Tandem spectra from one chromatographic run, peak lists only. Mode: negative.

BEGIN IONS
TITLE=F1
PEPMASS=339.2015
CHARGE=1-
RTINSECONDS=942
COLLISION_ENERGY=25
339.2010 100
203.9367 3
114.9392 3
309.1822 3
278.2954 3
101.1023 3
200.8790 3
END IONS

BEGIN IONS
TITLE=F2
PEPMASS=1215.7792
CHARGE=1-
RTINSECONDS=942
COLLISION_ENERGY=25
112.9849 100
1005.4240 12
94.5731 10
124.7077 9
116.0823 9
86.5967 8
END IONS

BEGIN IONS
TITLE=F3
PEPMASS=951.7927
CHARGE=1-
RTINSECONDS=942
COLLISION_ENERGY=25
951.7949 100
281.2496 83
669.5363 67
168.0431 52
667.5202 42
283.2652 38
78.9583 27
301.8989 7
255.2330 6
270.0081 4
END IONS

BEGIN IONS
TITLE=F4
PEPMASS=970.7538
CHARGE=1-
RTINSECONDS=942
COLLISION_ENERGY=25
281.2504 100
910.7314 52
309.2810 36
112.9847 35
885.8732 27
592.9810 25
929.2964 25
668.2791 24
459.2729 23
682.0032 23
389.0601 21
217.8062 21
END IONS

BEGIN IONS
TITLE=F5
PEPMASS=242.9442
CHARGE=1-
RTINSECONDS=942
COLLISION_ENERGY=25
174.9559 100
146.9608 25
END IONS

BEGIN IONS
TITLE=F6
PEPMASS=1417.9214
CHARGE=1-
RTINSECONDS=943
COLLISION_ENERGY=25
253.2186 100
279.2328 71
1417.9250 66
152.9954 44
389.2117 26
827.4301 21
78.9583 20
281.2490 14
976.7469 12
270.1241 11
118.1343 11
323.9421 10
203.7820 9
224.2727 9
END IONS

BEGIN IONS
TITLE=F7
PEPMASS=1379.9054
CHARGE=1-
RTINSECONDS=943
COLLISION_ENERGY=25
253.2181 100
1379.8992 42
267.2332 41
152.9952 26
389.2110 23
815.4329 23
801.4070 20
215.7491 13
359.8480 9
END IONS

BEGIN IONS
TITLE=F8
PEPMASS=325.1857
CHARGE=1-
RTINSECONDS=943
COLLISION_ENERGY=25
325.1850 100
189.0080 20
301.9498 6
104.9533 3
279.8581 3
188.1116 2
77.0150 2
END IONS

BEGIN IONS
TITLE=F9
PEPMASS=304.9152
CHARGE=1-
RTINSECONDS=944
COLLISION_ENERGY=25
174.9559 100
146.9607 18
END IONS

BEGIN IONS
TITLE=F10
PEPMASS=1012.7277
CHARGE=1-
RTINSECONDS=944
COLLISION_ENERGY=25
952.7958 100
112.9850 60
281.2493 36
670.5421 33
168.0429 33
668.5243 21
283.2646 19
78.9582 17
669.5402 17
282.2519 13
667.5215 12
284.2693 9
216.1233 4
951.8004 4
END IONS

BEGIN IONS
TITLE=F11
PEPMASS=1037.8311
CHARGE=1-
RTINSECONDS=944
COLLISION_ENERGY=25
977.8092 100
695.5566 67
215.1525 49
669.5418 42
281.2485 42
301.9404 27
103.0434 27
168.0428 26
140.9477 21
272.7816 21
END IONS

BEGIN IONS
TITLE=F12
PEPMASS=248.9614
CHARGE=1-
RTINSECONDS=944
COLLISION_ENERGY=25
112.9850 100
180.9109 3
END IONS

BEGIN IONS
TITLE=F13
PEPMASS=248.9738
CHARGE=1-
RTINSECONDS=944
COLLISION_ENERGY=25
112.9850 100
248.9741 72
END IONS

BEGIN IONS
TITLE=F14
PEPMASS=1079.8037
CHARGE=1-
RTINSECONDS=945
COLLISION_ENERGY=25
112.9849 100
216.7615 8
797.9539 4
394.4698 3
240.1489 3
END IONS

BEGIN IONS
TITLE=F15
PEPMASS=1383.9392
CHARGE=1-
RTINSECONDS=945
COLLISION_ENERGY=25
253.2181 100
279.2336 56
152.9953 54
267.2341 39
389.2115 38
78.9584 30
415.2290 19
657.4537 17
669.4528 17
1383.9377 17
407.2239 12
403.2271 11
433.2377 9
643.4382 9
END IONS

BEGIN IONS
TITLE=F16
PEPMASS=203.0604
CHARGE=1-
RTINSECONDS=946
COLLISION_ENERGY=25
161.0129 100
203.0602 25
114.9381 11
118.9656 10
156.9994 6
160.8933 5
158.9975 4
115.9201 3
END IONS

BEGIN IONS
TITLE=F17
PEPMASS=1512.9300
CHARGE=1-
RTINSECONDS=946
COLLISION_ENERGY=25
1444.9418 100
253.2171 95
279.2334 66
90.8123 54
557.3127 53
277.9922 51
121.6198 49
305.8381 49
248.2259 48
80.8031 47
79.2788 44
99.2092 42
END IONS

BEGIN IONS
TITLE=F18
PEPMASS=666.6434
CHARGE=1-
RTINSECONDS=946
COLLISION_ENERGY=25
654.9634 100
132.8698 96
275.0407 94
340.1132 85
82.8803 84
END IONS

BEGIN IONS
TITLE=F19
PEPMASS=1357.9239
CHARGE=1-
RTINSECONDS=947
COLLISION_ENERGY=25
253.2184 100
152.9957 41
389.2104 35
267.2339 26
78.9582 24
643.4360 15
657.4492 14
407.2222 11
1357.9155 10
279.2341 10
403.2267 8
415.2282 5
227.2020 5
364.9876 3
END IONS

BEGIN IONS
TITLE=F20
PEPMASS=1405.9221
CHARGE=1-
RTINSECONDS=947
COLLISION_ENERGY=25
253.2176 100
1405.9126 62
279.2345 55
267.2328 51
152.9962 33
827.4266 19
815.4314 17
415.2295 15
389.2138 14
425.7077 12
1004.0862 12
572.6461 11
78.9584 11
615.4465 9
END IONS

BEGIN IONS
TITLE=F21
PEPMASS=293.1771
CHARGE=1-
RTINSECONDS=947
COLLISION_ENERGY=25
236.1058 100
221.1553 65
293.1787 53
157.0116 48
89.0235 44
220.1481 14
156.8955 13
250.9211 8
208.8578 8
236.1315 8
END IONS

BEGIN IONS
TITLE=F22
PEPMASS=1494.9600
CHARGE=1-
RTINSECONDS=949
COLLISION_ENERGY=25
281.2495 100
279.2348 98
253.2197 92
152.9956 82
1134.8572 50
346.3691 49
90.0015 36
END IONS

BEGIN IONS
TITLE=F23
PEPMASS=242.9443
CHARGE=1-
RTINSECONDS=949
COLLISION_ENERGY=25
174.9560 100
146.9608 25
END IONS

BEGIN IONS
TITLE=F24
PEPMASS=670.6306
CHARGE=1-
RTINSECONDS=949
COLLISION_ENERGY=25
301.9519 100
120.2693 93
138.4108 82
107.5118 78
114.3317 75
93.0607 73
180.7737 71
113.1458 69
129.2014 68
143.7789 68
END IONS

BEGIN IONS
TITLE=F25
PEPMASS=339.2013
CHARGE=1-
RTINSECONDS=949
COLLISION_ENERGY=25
339.2008 100
215.1110 8
203.9371 5
112.9849 4
82.0695 3
119.9455 2
102.9555 2
END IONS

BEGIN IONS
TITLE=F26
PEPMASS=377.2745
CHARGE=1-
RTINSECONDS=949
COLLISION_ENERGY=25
104.9530 100
112.9850 33
324.0461 23
303.2875 20
255.0081 19
END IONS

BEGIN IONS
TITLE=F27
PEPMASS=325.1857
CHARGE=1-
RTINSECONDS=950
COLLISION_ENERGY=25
325.1852 100
189.0083 24
104.9526 4
146.9607 3
133.1671 2
144.9030 2
END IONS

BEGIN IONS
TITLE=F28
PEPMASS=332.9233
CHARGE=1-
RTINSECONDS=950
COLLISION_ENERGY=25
112.9850 100
265.1497 19
180.9733 7
174.9568 6
288.0365 4
181.8506 3
275.2786 3
END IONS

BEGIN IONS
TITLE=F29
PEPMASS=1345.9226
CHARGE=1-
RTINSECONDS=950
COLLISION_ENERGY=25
253.2184 100
152.9956 51
389.2112 44
281.2494 32
78.9583 29
227.2026 26
671.4733 23
617.4221 22
407.2232 15
363.1954 10
1142.9194 10
330.7934 9
273.1732 7
END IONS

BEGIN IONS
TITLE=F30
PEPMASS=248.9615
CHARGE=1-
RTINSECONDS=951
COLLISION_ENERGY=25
112.9849 100
END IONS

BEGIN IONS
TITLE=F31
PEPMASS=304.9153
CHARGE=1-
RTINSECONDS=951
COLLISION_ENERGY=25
174.9560 100
146.9608 17
END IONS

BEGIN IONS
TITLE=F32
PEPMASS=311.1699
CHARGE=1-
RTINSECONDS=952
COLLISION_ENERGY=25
174.9560 100
311.1697 25
146.9609 9
242.9447 4
END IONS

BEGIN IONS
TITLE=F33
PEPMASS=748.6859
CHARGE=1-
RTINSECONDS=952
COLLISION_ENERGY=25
112.9850 100
688.5503 79
702.6837 79
215.1586 74
329.2501 66
168.0440 37
149.1780 36
END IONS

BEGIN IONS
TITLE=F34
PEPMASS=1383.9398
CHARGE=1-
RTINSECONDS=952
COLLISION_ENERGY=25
253.2183 100
152.9955 63
279.2341 54
267.2334 35
78.9581 35
389.2119 29
1383.9314 17
657.4539 15
407.2238 15
415.2271 15
669.4533 12
403.2271 10
643.4348 7
433.2367 6
END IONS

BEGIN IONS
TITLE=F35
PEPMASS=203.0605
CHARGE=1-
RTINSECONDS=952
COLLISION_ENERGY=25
161.0130 100
203.0605 26
114.9382 10
118.9656 10
156.9995 7
160.8926 6
158.9976 6
115.9202 3
END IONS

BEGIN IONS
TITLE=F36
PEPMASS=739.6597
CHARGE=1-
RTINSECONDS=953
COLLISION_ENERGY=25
435.0608 100
217.8045 85
694.8584 82
312.1882 78
177.9087 77
112.0335 74
154.8997 73
END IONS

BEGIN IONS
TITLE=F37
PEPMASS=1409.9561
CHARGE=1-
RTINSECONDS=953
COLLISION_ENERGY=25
279.2340 100
253.2180 90
152.9954 78
267.2333 52
78.9582 39
415.2254 35
389.2123 26
1409.9449 21
403.2271 18
669.4528 17
433.2373 14
281.2500 12
683.4719 12
657.4521 10
END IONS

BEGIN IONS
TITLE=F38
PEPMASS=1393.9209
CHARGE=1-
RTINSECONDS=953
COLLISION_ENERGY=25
253.2182 100
1393.9240 37
389.2121 27
281.2499 26
152.9956 25
829.4449 21
801.4118 14
78.9583 7
565.1966 4
301.8986 4
417.2465 4
END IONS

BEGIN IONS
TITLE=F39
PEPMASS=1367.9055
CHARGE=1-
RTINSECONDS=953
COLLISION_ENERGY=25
253.2180 100
1367.9012 54
227.2021 34
281.2498 31
152.9953 30
389.2115 23
775.3953 21
829.4394 15
301.9456 11
363.1902 11
78.9581 9
803.4184 9
730.6550 7
723.9500 6
END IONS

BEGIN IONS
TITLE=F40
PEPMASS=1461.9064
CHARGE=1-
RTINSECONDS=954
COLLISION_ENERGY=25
253.2183 100
1393.9227 55
281.2490 27
389.2119 22
152.9954 20
801.4069 18
829.4446 14
78.9580 9
1429.9912 7
1051.8632 7
347.4025 6
485.4095 6
END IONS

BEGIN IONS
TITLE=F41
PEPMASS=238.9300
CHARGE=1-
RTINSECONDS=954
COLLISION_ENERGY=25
102.9561 100
112.9852 9
195.1386 5
217.8043 3
END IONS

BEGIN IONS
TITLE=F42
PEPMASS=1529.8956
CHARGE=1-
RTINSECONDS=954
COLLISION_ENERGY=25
253.2184 100
1393.9147 44
829.4484 25
152.9960 23
389.2137 22
281.2496 22
801.4188 20
1102.5038 12
171.4484 12
758.1088 11
523.8076 11
160.2167 11
104.3754 11
139.7513 11
END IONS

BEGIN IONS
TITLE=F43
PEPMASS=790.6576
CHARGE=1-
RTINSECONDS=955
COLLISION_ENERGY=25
112.9848 100
281.2498 36
255.2336 30
730.5724 21
491.4004 9
162.1258 7
END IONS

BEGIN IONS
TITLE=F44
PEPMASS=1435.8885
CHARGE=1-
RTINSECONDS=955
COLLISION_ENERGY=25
253.2190 100
279.2330 74
152.9956 71
1367.9043 65
281.2504 34
301.9500 32
227.2017 31
775.4010 28
1026.3575 25
534.1086 24
729.2586 23
78.9584 23
267.2336 19
113.0205 18
END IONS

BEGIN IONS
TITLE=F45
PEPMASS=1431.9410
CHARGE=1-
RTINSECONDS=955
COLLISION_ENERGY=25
279.2349 100
253.2183 78
1431.9292 67
152.9961 61
267.2348 47
370.1703 30
288.7673 28
367.2453 24
END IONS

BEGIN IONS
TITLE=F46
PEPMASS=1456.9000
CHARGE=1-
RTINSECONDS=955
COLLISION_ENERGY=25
436.9943 100
253.2174 93
864.3816 69
1456.8912 62
344.9494 59
438.0002 53
863.3779 52
281.2472 44
714.8471 42
661.8915 41
END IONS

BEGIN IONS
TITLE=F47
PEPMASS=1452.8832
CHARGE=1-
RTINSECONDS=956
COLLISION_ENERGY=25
253.2186 100
1394.9294 43
830.9283 19
77.0339 18
152.9955 17
304.1586 17
END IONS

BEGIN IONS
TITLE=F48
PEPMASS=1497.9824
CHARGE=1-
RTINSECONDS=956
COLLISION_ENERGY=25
279.2339 100
152.9955 85
281.2500 43
415.2271 39
78.9581 37
301.8990 35
253.2189 21
406.8441 18
697.4771 17
864.9462 17
224.7997 15
END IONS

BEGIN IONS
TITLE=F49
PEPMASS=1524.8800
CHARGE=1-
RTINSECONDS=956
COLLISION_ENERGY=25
217.4171 100
366.9281 96
412.9343 94
1024.6764 89
725.7537 88
288.9233 84
89.0139 82
176.8693 76
263.8487 66
END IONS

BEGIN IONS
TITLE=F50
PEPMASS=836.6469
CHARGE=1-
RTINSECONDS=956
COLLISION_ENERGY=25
115.9200 100
158.9758 48
217.8012 16
343.1760 13
82.9927 12
END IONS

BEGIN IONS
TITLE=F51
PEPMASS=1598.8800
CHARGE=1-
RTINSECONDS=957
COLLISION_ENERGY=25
253.2178 100
1394.9205 65
559.3450 55
188.3329 44
86.7143 37
END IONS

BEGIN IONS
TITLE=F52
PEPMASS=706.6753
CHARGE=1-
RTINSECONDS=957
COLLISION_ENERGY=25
706.6780 100
692.7932 48
234.6863 43
348.8251 39
76.4109 35
128.6464 34
END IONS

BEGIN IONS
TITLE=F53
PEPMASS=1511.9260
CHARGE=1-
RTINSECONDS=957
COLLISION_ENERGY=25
253.2180 100
301.9495 76
281.2514 47
536.6334 42
329.5967 41
202.1894 40
96.9149 38
124.6083 38
END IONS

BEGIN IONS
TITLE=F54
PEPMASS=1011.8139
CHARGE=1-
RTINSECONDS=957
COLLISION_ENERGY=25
951.7957 100
301.9442 41
283.2657 29
913.0460 27
168.0431 26
851.3729 26
721.9315 25
129.9104 24
END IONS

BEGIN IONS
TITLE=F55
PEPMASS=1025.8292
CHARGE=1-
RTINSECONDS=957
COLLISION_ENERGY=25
965.8033 100
669.5338 43
295.2656 38
168.0434 29
301.9451 23
166.8661 19
683.5522 17
230.9357 17
614.3961 17
294.8011 16
110.8441 16
198.9489 15
END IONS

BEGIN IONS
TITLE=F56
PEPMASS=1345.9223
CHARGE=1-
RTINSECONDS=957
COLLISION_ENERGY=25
253.2182 100
152.9954 49
389.2113 37
78.9582 32
227.2022 30
281.2499 27
1345.9238 16
671.4686 15
617.4216 15
407.2222 14
363.1955 10
255.2336 10
645.4537 9
643.4333 8
END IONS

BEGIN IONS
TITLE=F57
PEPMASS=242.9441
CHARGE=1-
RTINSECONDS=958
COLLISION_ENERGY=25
174.9560 100
146.9609 25
END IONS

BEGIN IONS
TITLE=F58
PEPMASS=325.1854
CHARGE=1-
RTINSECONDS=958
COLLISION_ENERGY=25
325.1851 100
189.0079 8
301.8989 5
75.0207 3
75.0845 2
END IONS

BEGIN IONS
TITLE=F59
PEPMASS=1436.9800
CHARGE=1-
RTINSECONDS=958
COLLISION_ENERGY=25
279.2343 100
152.9955 88
253.2191 69
78.9581 56
267.2334 45
415.2273 35
301.9008 26
281.2495 21
280.2379 19
1289.8297 17
389.2107 16
717.8502 16
999.4506 16
227.2019 14
END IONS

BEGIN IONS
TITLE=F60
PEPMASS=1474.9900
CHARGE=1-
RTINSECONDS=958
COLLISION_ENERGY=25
152.9954 100
279.2339 92
78.9581 87
253.2176 87
281.2501 44
389.2129 43
1409.2693 35
415.2254 31
447.0842 27
126.1299 27
408.0199 27
END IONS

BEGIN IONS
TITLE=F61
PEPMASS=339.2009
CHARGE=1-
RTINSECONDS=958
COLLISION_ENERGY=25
339.2009 100
215.0839 6
276.3280 5
156.0032 4
274.7047 4
END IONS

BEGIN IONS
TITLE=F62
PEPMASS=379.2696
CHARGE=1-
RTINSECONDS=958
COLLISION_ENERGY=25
174.9559 100
242.9444 15
311.1700 8
214.8714 6
146.9604 5
214.8516 4
END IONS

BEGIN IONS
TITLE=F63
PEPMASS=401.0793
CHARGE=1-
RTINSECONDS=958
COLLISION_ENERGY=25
331.1105 100
357.0899 75
112.9852 46
313.0995 43
126.1115 15
END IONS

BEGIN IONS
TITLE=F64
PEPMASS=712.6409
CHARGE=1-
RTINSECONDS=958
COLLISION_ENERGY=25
216.7705 100
599.0200 88
339.8538 75
136.1147 75
367.7682 73
160.1341 66
END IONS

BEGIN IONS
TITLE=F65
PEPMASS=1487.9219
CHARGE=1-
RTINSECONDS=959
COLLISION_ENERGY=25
253.2182 100
1419.9419 65
279.2335 57
281.2517 49
152.9957 34
301.9471 33
389.2119 21
415.2271 15
584.7540 12
78.9583 11
1188.4335 11
1322.2579 11
END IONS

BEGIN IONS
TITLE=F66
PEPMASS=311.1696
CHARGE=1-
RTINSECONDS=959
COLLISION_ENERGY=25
174.9560 100
311.1697 60
223.0401 10
146.9611 9
267.0307 8
241.0513 7
301.9505 5
242.9447 4
END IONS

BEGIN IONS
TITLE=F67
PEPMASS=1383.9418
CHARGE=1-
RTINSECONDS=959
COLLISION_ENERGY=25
253.2176 100
279.2339 49
152.9958 49
78.9583 34
267.2350 25
389.2110 20
1012.5743 19
170.1059 15
END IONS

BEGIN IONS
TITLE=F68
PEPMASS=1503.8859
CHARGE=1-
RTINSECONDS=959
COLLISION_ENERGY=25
253.2188 100
301.9493 70
829.4479 45
279.2327 44
1191.2643 41
281.2487 37
318.5846 36
388.3766 36
541.5417 34
371.6287 34
95.8203 33
89.5296 30
82.8809 30
END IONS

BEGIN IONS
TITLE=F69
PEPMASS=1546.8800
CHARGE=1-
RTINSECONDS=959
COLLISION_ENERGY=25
253.2189 100
112.2051 91
231.4834 90
1529.5950 88
943.6343 85
835.3904 84
604.2224 81
1419.4397 80
304.4182 79
142.5786 78
97.4985 71
END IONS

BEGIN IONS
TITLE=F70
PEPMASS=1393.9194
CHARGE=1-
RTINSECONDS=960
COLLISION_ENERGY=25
253.2181 100
1393.9185 45
281.2495 30
389.2115 22
152.9953 22
801.4120 17
829.4443 16
279.2334 6
78.9581 6
417.2425 4
254.9457 4
227.2019 3
END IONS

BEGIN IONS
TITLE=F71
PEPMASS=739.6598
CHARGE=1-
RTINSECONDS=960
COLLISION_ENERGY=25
301.9473 100
153.8242 43
383.2326 40
END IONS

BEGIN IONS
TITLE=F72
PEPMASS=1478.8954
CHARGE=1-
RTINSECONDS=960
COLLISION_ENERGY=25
253.2182 100
301.9474 60
1420.9185 42
389.2085 35
461.6996 31
313.1440 25
78.9581 23
392.1351 23
291.8136 23
END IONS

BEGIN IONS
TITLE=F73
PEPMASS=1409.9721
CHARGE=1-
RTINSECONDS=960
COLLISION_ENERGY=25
253.2180 100
152.9959 61
279.2332 35
78.9580 31
389.2108 30
267.2342 29
281.2487 25
301.9516 21
415.2251 12
740.2374 10
1175.3197 10
317.2735 9
1090.7279 9
132.8953 9
END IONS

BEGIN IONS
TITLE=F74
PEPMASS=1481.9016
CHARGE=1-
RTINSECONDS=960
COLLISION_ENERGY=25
436.9963 100
889.3990 57
253.2193 55
1481.9010 53
344.9488 45
288.9230 36
326.9360 32
891.4117 30
863.3856 28
419.3885 25
228.9619 25
96.0400 24
77.8879 20
75.9817 19
END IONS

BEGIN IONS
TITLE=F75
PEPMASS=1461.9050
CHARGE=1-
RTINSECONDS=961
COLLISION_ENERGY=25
253.2178 100
1393.9247 52
281.2494 33
152.9954 24
279.2347 18
389.2126 16
829.4382 16
801.4124 12
78.9582 12
551.1080 6
551.2062 6
342.0055 6
493.7781 6
END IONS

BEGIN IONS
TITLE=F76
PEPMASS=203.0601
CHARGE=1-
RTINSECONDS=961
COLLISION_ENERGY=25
161.0130 100
203.0604 30
114.9380 15
160.8927 12
118.9654 12
115.9202 5
175.0641 4
99.9246 4
158.9967 4
144.9232 4
END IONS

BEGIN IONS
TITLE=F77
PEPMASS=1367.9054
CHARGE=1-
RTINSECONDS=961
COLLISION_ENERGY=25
253.2183 100
1367.9025 66
152.9960 49
281.2512 34
137.0615 24
93.1155 24
774.5031 22
315.9979 22
312.1281 21
END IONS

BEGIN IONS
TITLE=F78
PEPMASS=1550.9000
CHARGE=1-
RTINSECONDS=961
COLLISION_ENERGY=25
752.3228 100
273.7755 75
629.0242 75
1273.4370 71
77.5201 70
134.9590 61
141.7810 56
END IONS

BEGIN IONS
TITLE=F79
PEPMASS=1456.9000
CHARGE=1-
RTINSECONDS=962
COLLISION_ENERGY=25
253.2180 100
259.7870 78
695.1722 73
344.9493 72
81.0827 70
131.8358 70
110.0828 67
END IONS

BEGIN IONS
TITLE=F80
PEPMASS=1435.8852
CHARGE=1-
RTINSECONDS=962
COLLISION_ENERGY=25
253.2177 100
279.2343 90
152.9958 61
281.2498 36
78.9579 29
415.2279 22
267.2332 20
389.2116 12
419.5154 12
1221.6167 11
411.9333 10
214.1753 10
131.0447 9
END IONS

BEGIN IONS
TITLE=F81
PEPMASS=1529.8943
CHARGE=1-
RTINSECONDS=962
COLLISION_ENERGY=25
253.2180 100
1393.8997 47
651.4894 32
88.6510 28
92.4825 27
152.9933 27
896.9335 26
250.1074 25
151.3949 24
79.2923 22
END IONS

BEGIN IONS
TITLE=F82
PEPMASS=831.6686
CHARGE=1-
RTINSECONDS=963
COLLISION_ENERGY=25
281.2490 100
831.6691 49
771.6110 32
282.2514 23
433.9014 22
572.8398 21
763.8842 20
END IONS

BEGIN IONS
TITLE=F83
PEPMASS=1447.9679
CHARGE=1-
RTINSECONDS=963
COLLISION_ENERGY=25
253.2179 100
152.9955 92
279.2336 90
281.2495 70
78.9582 57
1447.9614 31
389.2117 31
415.2270 29
303.2336 26
671.4645 17
417.2408 16
407.2209 15
433.2380 13
719.4711 12
END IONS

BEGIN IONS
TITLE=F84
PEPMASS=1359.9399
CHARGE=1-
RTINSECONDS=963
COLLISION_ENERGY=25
253.2170 100
152.9959 47
389.2121 29
1125.5146 26
631.4418 23
78.9583 22
103.0017 20
1124.2188 19
END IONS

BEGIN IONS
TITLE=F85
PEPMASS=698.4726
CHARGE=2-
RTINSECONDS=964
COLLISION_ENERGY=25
253.2175 100
279.2358 48
281.2498 48
1094.9277 19
1320.3998 18
1240.9515 17
152.9956 16
94.1435 14
END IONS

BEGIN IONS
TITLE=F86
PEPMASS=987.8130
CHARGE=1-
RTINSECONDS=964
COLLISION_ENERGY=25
927.7925 100
255.2350 99
217.8073 72
223.8999 72
623.7927 68
176.8421 64
128.0579 63
328.9227 62
335.9161 53
147.1269 53
END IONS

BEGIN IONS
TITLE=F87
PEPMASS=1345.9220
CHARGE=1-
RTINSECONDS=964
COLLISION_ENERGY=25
253.2182 100
152.9955 49
389.2129 33
78.9582 31
227.2022 29
281.2500 22
1345.9104 17
407.2215 14
255.2335 12
643.4388 12
671.4662 12
617.4218 11
645.4614 7
96.9688 7
END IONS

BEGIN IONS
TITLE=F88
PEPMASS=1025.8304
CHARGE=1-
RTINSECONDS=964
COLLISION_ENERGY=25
965.8107 100
419.7899 36
168.0429 35
85.9928 34
192.8985 33
1015.5051 31
295.2642 28
426.1171 27
149.8569 26
END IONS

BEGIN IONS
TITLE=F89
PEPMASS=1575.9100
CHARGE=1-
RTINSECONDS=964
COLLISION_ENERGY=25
443.3763 100
102.1059 98
251.7174 96
143.9864 92
170.1090 88
259.2135 86
85.7270 81
END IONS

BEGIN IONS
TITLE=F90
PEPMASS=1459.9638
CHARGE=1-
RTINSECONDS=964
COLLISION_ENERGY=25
152.9951 100
301.8979 77
1374.6392 61
267.2341 57
769.6879 56
918.4208 54
483.8846 54
END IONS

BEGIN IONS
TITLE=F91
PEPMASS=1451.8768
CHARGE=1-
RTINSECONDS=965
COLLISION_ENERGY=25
152.9953 100
889.6624 63
523.5898 55
124.0692 53
END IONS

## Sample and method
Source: Homo sapiens
Instrument: ABI Sciex 6600 TripleTOF
Preparation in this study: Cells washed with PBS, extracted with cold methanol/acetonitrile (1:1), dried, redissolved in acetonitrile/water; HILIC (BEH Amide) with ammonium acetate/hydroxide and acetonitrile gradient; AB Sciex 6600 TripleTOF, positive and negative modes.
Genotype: circLARP2 knockout
Material: Cultured cells
Strain: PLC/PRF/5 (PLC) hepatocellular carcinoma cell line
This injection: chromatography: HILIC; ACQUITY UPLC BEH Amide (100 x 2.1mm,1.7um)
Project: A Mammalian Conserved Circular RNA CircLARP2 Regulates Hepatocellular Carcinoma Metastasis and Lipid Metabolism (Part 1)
